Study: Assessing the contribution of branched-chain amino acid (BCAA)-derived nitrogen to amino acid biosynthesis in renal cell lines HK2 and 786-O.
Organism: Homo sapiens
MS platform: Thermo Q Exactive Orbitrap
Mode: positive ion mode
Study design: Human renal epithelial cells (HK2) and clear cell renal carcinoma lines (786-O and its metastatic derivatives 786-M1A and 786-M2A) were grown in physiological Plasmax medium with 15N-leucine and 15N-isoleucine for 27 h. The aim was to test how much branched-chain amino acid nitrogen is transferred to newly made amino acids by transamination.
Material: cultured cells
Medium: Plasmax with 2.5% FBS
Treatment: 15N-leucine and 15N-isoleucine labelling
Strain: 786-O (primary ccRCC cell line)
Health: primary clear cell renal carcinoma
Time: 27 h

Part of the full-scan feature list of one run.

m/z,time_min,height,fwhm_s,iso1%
391.256,1.43,7.2e5,12,26
121.028,1.43,7.1e5,12,-
364.268,1.43,6.6e5,13,-
740.518,1.43,5.8e5,12,46
733.483,1.43,5.8e5,9,53
706.451,1.43,5.3e5,8,-
445.118,1.43,5.1e5,9,-
508.186,1.43,3.8e5,9,-
704.440,1.43,3.8e5,9,84
454.291,1.43,3.8e5,40,-
723.513,1.43,3.6e5,5,-
616.388,1.43,3.5e5,8,-
727.462,1.43,3.2e5,8,-
672.448,1.43,3.2e5,7,-
726.456,1.43,3.0e5,9,-
568.189,1.43,2.8e5,5,-
722.996,1.43,2.8e5,7,-
450.340,1.43,2.7e5,10,-
700.483,1.43,2.6e5,7,-
480.352,1.43,1.8e5,7,-
631.411,1.45,1.0e6,10,78
697.450,1.45,9.9e5,10,92
609.398,1.45,9.5e5,9,59
719.464,1.45,9.4e5,9,87
408.294,1.45,8.7e5,10,-
587.385,1.45,8.3e5,8,57
167.033,1.45,7.8e5,9,-
452.320,1.45,6.6e5,10,-
526.393,1.45,6.3e5,9,-
494.171,1.45,5.3e5,8,-
422.309,1.45,5.0e5,12,-
610.414,1.45,4.6e5,7,-
434.168,1.45,4.5e5,9,-
689.454,1.45,4.4e5,9,54
540.372,1.45,4.4e5,9,-
124.999,1.45,4.4e5,10,-
645.428,1.45,4.0e5,8,-
543.360,1.45,3.8e5,12,-
570.418,1.45,3.8e5,9,-
667.442,1.45,3.8e5,8,110
